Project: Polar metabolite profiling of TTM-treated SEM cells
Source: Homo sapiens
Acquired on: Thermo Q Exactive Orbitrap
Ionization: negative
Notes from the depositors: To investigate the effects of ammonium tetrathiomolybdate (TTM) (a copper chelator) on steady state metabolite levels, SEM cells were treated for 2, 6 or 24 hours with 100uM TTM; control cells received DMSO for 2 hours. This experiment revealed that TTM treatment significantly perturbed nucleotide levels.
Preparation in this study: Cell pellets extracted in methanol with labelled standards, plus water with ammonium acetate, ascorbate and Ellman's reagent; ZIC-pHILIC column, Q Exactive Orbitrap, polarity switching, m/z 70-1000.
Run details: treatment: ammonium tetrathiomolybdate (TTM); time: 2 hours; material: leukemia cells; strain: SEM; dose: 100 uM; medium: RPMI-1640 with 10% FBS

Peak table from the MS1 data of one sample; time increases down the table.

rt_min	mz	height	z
3.18	411.963	6.4e5	-
3.18	788.546	5.0e5	-
3.18	161.009	4.4e5	-
3.18	247.045	4.1e5	-
3.18	187.061	3.1e5	-
3.18	138.056	2.7e5	-
3.18	145.050	2.7e5	-
3.20	153.067	2.7e6	-
3.20	152.982	5.5e5	-
3.20	165.996	4.4e5	-
3.20	898.848	3.1e5	-
3.20	136.989	2.9e5	-
3.22	404.928	5.2e5	-
3.22	84.009	3.5e5	-
3.22	170.009	3.5e5	-
3.22	71.014	2.8e5	-
3.24	209.009	2.7e6	-
3.24	123.056	2.5e6	-
3.24	426.702	7.4e5	-
3.24	148.997	5.9e5	-
3.24	400.948	5.3e5	-
3.24	153.986	3.6e5	-
3.24	362.993	3.2e5	-
3.26	426.984	1.1e6	-
3.26	157.962	4.8e5	-
3.28	121.040	2.9e6	-
3.28	876.865	1.7e6	1
3.28	152.982	8.0e5	-
3.28	886.854	7.1e5	-
3.28	750.547	4.8e5	-
3.28	214.035	3.8e5	-
3.28	123.990	3.5e5	-
3.28	158.045	3.0e5	-
3.30	430.939	1.7e6	-
3.30	448.918	1.2e6	-
3.30	133.040	5.3e5	-
3.30	169.007	4.7e5	-
3.30	165.030	4.4e5	-
3.31	166.051	1.2e6	-
3.31	184.952	9.0e5	-
3.31	167.958	7.3e5	-
3.31	87.045	5.6e5	-
3.31	85.029	4.5e5	-
3.31	332.005	4.3e5	-
3.31	73.029	3.9e5	-
3.33	384.942	1.9e6	-
3.33	302.966	1.5e6	-
3.33	431.931	1.0e6	-
3.33	308.959	8.0e5	-
3.33	137.978	5.8e5	-
3.33	263.954	4.2e5	-
3.35	381.002	1.9e6	-
3.35	106.736	1.8e6	-
3.35	111.056	1.1e6	-
3.35	169.987	7.9e5	-
3.35	213.962	7.0e5	-
3.35	187.024	5.4e5	-
3.35	187.964	5.1e5	-
3.37	200.955	2.0e6	-
3.37	171.961	7.0e5	-
3.39	526.860	1.1e6	-
3.39	127.976	9.5e5	-
3.39	428.902	8.2e5	-
3.39	122.993	6.2e5	-
3.39	111.990	4.3e5	-
3.41	212.964	3.5e6	-
3.41	152.995	1.1e6	-
3.41	291.072	5.3e5	-
3.43	184.061	1.9e6	-
3.43	139.040	9.3e5	-
3.43	95.014	8.9e5	-
3.43	335.946	8.8e5	-
3.43	172.953	7.5e5	-
3.43	175.024	7.4e5	-
3.43	254.066	5.6e5	-
3.45	185.960	2.8e6	-
3.45	618.954	1.3e6	-
3.45	380.055	1.3e6	-
3.45	137.035	1.3e6	-
3.45	144.959	1.2e6	-
3.45	844.894	1.0e6	-
3.45	127.967	7.3e5	-
3.47	138.968	2.8e6	-
3.47	108.975	1.5e6	-
3.47	293.952	1.0e6	-
3.47	341.956	9.6e5	-
3.47	187.948	8.0e5	-
3.49	113.960	1.5e6	-
3.49	155.962	1.5e6	-
3.49	187.960	1.2e6	-
3.49	105.021	9.6e5	-
3.51	82.996	2.9e6	-
3.51	141.955	1.7e6	-
3.51	139.963	1.4e6	-
3.51	258.007	9.3e5	-
3.51	91.437	9.0e5	-
3.52	155.976	3.2e6	-
3.52	153.988	1.9e6	-
3.52	520.962	1.4e6	-
3.52	135.030	1.2e6	-
3.52	186.964	9.8e5	-
3.56	156.966	1.8e6	-
3.56	233.976	1.0e6	-
3.56	110.993	9.3e5	-
3.58	92.014	1.6e6	-
3.60	197.982	1.5e6	-
3.62	230.962	1.6e6	-
3.62	176.983	1.6e6	-
3.64	494.889	2.5e6	-
3.64	89.024	9.6e5	-
3.68	189.979	1.4e6	-
3.70	117.019	3.2e6	-
3.72	94.996	2.1e6	-
3.72	170.991	1.8e6	-
3.74	153.988	3.1e6	-
3.74	156.001	2.7e6	-
3.74	257.871	2.3e6	-
3.74	154.993	2.1e6	-
3.75	258.091	2.8e6	-
3.75	178.987	2.5e6	-
3.77	226.008	3.1e6	-
3.77	246.984	2.7e6	-
3.77	260.968	2.0e6	-
3.81	173.006	3.3e6	-
3.81	395.172	2.2e6	-
3.81	197.991	2.2e6	-
3.83	259.962	2.3e6	-
3.85	261.989	2.3e6	-
3.87	426.952	2.3e6	-
3.91	189.979	2.7e6	-
3.95	159.985	1.7e6	-
3.97	243.984	3.1e6	-
3.98	246.984	2.6e6	-
3.98	75.008	2.0e6	-
4.00	168.045	3.5e6	-
4.00	188.983	3.0e6	-
4.00	170.991	2.4e6	-
4.00	78.905	2.1e6	-
4.02	198.985	2.3e6	-
4.02	233.986	2.3e6	-
4.04	207.982	3.7e6	-
4.04	184.022	3.5e6	-
4.04	88.106	2.9e6	-
4.06	394.908	3.4e6	-
4.08	230.994	2.5e6	-
4.08	91.731	2.4e6	-
4.14	379.006	3.3e6	-
4.14	194.011	2.6e6	-
4.16	258.093	3.2e6	-
4.16	257.954	3.0e6	-
4.16	199.990	3.0e6	-
4.16	189.979	2.5e6	-
4.16	215.987	2.2e6	-
4.18	394.755	2.8e6	-
4.20	257.870	3.1e6	-
4.20	229.015	2.9e6	-
4.20	178.986	2.5e6	-
4.21	197.991	3.2e6	-
4.21	141.985	2.4e6	-
4.23	138.968	1.8e6	-
4.25	230.994	2.9e6	-
4.27	201.996	2.6e6	-
4.31	139.023	2.8e6	-
4.33	188.983	3.1e6	-
4.37	235.977	3.6e6	-
4.37	243.984	3.3e6	-
4.37	173.006	3.1e6	-
4.39	229.015	3.1e6	-
4.43	310.976	2.5e6	-
4.44	233.976	3.3e6	-
4.44	258.089	3.1e6	-
4.46	395.006	3.7e6	-
4.50	214.995	2.8e6	-
4.52	159.985	2.8e6	-
4.56	218.989	2.8e6	-
4.58	197.991	2.8e6	-
4.60	155.976	3.5e6	-
4.60	82.996	2.2e6	-
4.62	168.045	2.4e6	-
4.64	94.996	3.2e6	-
4.64	394.757	3.0e6	-
4.67	154.993	3.3e6	-
4.67	140.990	2.8e6	-
4.69	258.092	2.9e6	-
4.71	88.106	3.7e6	-
4.71	88.217	2.0e6	-
4.73	156.001	3.2e6	-
4.75	202.986	3.2e6	-
4.75	241.973	2.8e6	-
4.77	200.013	3.3e6	-
4.79	88.105	3.5e6	-
4.81	206.989	3.7e6	-
4.81	212.017	3.4e6	-
4.81	228.007	3.3e6	-
4.81	262.983	2.8e6	-
4.81	230.994	2.5e6	-
4.83	243.984	3.5e6	-
4.87	197.991	3.0e6	-
4.89	173.006	2.8e6	-
4.89	257.869	2.7e6	-
4.89	178.986	2.5e6	-
4.90	184.022	2.7e6	-
4.90	261.988	2.3e6	-
4.92	205.974	3.5e6	-
4.96	155.976	2.2e6	-
4.98	126.986	3.0e6	-
4.98	123.008	2.0e6	-
5.00	196.040	2.6e6	-
5.00	316.039	2.5e6	-
5.00	199.022	2.1e6	-
5.00	167.004	1.7e6	-
5.02	80.965	2.4e6	-
5.02	138.002	2.3e6	-
5.02	217.020	2.3e6	-
5.02	395.178	1.9e6	-
5.02	84.332	1.0e6	-
5.04	154.981	1.3e6	-
5.06	273.005	3.7e6	-
5.06	156.001	1.4e6	-
5.10	319.003	3.7e6	-
5.10	127.003	9.6e5	-
5.12	822.910	2.6e6	-
5.12	394.907	1.6e6	-
5.12	173.006	1.5e6	-
5.12	259.045	1.3e6	-
5.13	126.968	2.0e6	-
5.13	186.956	1.3e6	-
5.13	261.989	1.2e6	-
5.15	338.957	2.6e6	-
5.15	261.973	1.8e6	-
5.15	154.996	1.8e6	-
5.15	129.019	1.7e6	-
5.15	429.935	1.4e6	-
5.17	292.964	2.8e6	-
5.17	458.908	2.7e6	-
5.17	395.014	2.1e6	-
5.17	246.023	1.4e6	-
5.17	382.947	1.4e6	-
5.17	222.981	1.1e6	-
5.17	105.020	1.0e6	-
5.19	84.332	8.3e5	-
5.23	566.976	1.3e6	-
5.23	394.900	1.1e6	-
5.25	228.950	3.1e6	-
5.25	185.964	1.0e6	-
5.25	315.035	7.5e5	-
5.27	726.995	7.0e5	-
5.29	171.004	2.7e6	-
5.29	157.061	1.2e6	-
5.29	241.974	8.6e5	-
5.31	145.014	1.6e6	-
5.31	226.008	9.3e5	-
5.33	270.061	1.5e6	-
5.33	197.991	1.1e6	-
5.33	137.035	1.0e6	-
5.35	166.054	1.7e6	-
5.35	395.022	1.4e6	-
5.35	273.997	9.1e5	-
5.35	170.991	8.0e5	-
5.36	283.264	1.1e6	-
5.38	157.123	1.4e6	-
5.38	76.748	6.6e5	-
5.40	202.986	1.0e6	-
5.40	100.040	9.7e5	-
5.42	197.982	1.1e6	-
5.46	310.976	1.0e6	-
5.46	98.994	6.3e5	-
5.48	151.980	3.3e6	-
5.48	206.989	1.1e6	-
5.48	94.996	8.0e5	-
5.50	395.051	1.0e6	-
5.50	207.982	9.4e5	-
5.50	257.870	8.7e5	-
5.52	306.966	2.8e6	-
5.52	394.915	1.7e6	-
5.52	228.007	1.1e6	-
5.52	214.995	8.6e5	-
5.54	394.907	1.6e6	-
5.54	262.982	1.1e6	-
5.54	188.983	1.1e6	-
5.54	178.987	9.7e5	-
5.54	82.996	9.2e5	-
5.56	101.024	2.8e6	-
5.56	117.019	1.6e6	-
5.56	73.029	1.1e6	-
5.58	494.888	1.4e6	-
5.59	277.989	1.7e6	-
5.59	149.045	1.4e6	-
5.59	119.035	1.1e6	-
5.61	98.024	2.3e6	-
5.61	138.988	1.7e6	-
5.61	155.976	8.0e5	-
5.63	151.981	2.9e6	-
5.63	416.946	2.7e6	-
5.63	124.986	1.5e6	-
5.63	125.024	1.1e6	-
5.65	293.175	1.3e6	-
5.67	234.984	1.1e6	-
5.69	791.015	1.7e6	-
5.71	795.938	2.1e6	-
5.71	230.994	7.9e5	-
5.73	261.973	1.0e6	-
5.73	123.008	8.8e5	-
5.75	124.994	3.3e6	-
5.75	156.001	9.5e5	-
5.75	138.002	6.7e5	-
5.77	232.985	1.0e6	-
5.77	91.731	8.6e5	-
5.79	395.014	2.1e6	-
5.79	458.908	1.9e6	-
5.79	625.950	1.8e6	-
5.79	197.982	6.3e5	-
5.81	154.014	1.6e6	-
5.81	426.951	8.7e5	-
5.81	823.912	6.7e5	-
5.82	395.994	2.1e6	-
5.82	429.935	1.3e6	-
5.84	394.756	1.4e6	-
5.84	129.019	6.6e5	-
5.84	98.993	6.6e5	-
5.84	88.218	5.0e5	-
5.88	172.025	3.5e6	-
5.88	100.040	8.8e5	-
5.88	113.024	8.6e5	-
5.88	119.035	6.1e5	-
5.90	814.920	1.3e6	-
5.92	321.063	1.7e6	-
5.92	154.057	1.4e6	-
5.92	306.970	1.3e6	-
5.92	396.933	1.3e6	-
5.92	277.008	1.1e6	-
5.92	217.020	1.0e6	-
5.92	138.002	7.3e5	-
5.92	319.003	6.9e5	-
5.94	126.986	5.3e5	-
5.94	320.066	4.9e5	-
5.96	159.029	1.4e6	-
5.96	148.043	6.2e5	-
5.96	214.986	5.9e5	-
5.96	365.993	5.8e5	-
5.98	399.959	6.1e5	-
6.00	201.088	2.2e6	-
6.00	395.933	6.8e5	-
6.00	243.989	5.7e5	-
6.02	395.169	9.5e5	-
6.04	141.019	7.1e5	-
6.06	316.040	7.8e5	-
6.07	123.994	5.7e5	-
6.09	219.175	8.9e5	-
6.11	154.003	9.9e5	-
6.11	277.974	8.7e5	-
6.13	257.995	1.9e6	-
6.13	87.045	5.2e5	-
6.17	152.984	7.2e5	-
6.19	395.940	1.9e6	-
6.19	154.996	1.6e6	-
6.19	494.888	1.0e6	-
6.19	310.976	7.9e5	-
6.19	243.989	7.1e5	-
6.19	78.905	5.0e5	-
6.21	306.966	1.8e6	-
6.21	153.992	1.7e6	-
6.21	101.061	7.5e5	-
6.21	88.107	7.3e5	-
6.21	91.731	4.6e5	-
6.23	395.174	1.5e6	-
6.23	396.933	1.4e6	-
6.23	396.939	1.1e6	-
6.23	305.969	7.6e5	-
6.23	170.991	5.2e5	-
6.25	395.052	9.8e5	-
6.29	472.942	6.9e5	-
6.29	259.969	6.8e5	-
6.30	157.061	1.6e6	-
6.30	139.051	1.5e6	-
6.30	88.106	7.1e5	-
6.30	353.973	5.5e5	-
6.32	257.995	1.7e6	-
6.32	138.002	8.6e5	-
6.34	154.003	9.6e5	-
6.36	394.753	1.2e6	-
6.36	88.107	4.6e5	-
6.40	143.107	1.3e6	-
6.40	115.076	1.0e6	-
6.40	277.008	7.8e5	-
6.40	98.993	3.6e5	-
6.40	84.332	3.2e5	-
6.42	169.098	3.0e5	-
6.46	306.966	1.3e6	-
6.48	334.045	1.6e6	-
6.48	394.758	7.0e5	-
6.48	126.986	4.4e5	-
6.50	689.026	1.5e6	-
6.50	153.992	8.7e5	-
6.50	327.057	8.5e5	-
6.50	171.004	6.3e5	-
6.52	568.982	2.0e6	-
6.52	434.062	1.1e6	-
6.52	369.013	9.5e5	-
6.52	403.088	6.9e5	-
